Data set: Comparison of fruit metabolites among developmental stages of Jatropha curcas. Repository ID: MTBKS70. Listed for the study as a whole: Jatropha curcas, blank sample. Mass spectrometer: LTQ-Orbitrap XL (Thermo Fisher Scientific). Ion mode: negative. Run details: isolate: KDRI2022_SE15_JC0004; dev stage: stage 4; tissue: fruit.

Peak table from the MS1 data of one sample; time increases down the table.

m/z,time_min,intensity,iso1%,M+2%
221.962,16.12,3.4e5,-,-
649.154,16.12,1.9e5,65,-
527.175,16.12,1.4e5,-,-
481.170,16.12,8.7e4,-,-
279.084,16.15,1.4e5,-,-
700.237,16.18,1.4e5,-,-
519.045,16.21,4.6e5,25,63
335.053,16.21,4.5e5,-,-
513.123,16.21,4.4e5,27,-
345.082,16.21,3.5e5,13,-
362.072,16.21,2.9e5,-,-
946.289,16.21,1.7e5,-,-
337.050,16.21,1.5e5,-,-
195.051,16.21,1.1e5,-,-
633.157,16.21,1.0e5,-,-
467.118,16.21,1.0e5,-,-
443.250,16.21,8.9e4,-,-
816.227,16.21,8.4e4,-,-
137.024,16.21,8.1e4,-,-
186.077,16.21,7.6e4,-,-
599.160,16.24,3.0e5,-,-
461.165,16.24,1.1e5,-,-
209.009,16.24,1.1e5,-,-
165.019,16.24,8.2e4,-,-
203.056,16.27,1.2e5,-,-
699.205,16.27,1.2e5,-,-
695.238,16.30,3.2e5,35,-
375.129,16.30,3.1e5,-,-
1091.291,16.30,2.6e5,50,-
251.113,16.32,3.8e5,-,-
485.150,16.32,1.9e5,-,-
575.217,16.32,1.6e5,-,-
293.123,16.32,1.2e5,-,-
1225.481,16.32,9.3e4,-,-
479.116,16.32,9.3e4,-,-
493.122,16.32,8.4e4,-,-
445.193,16.35,4.8e5,17,-
1009.337,16.35,1.5e5,-,-
529.175,16.35,1.4e5,-,-
463.142,16.35,1.3e5,-,-
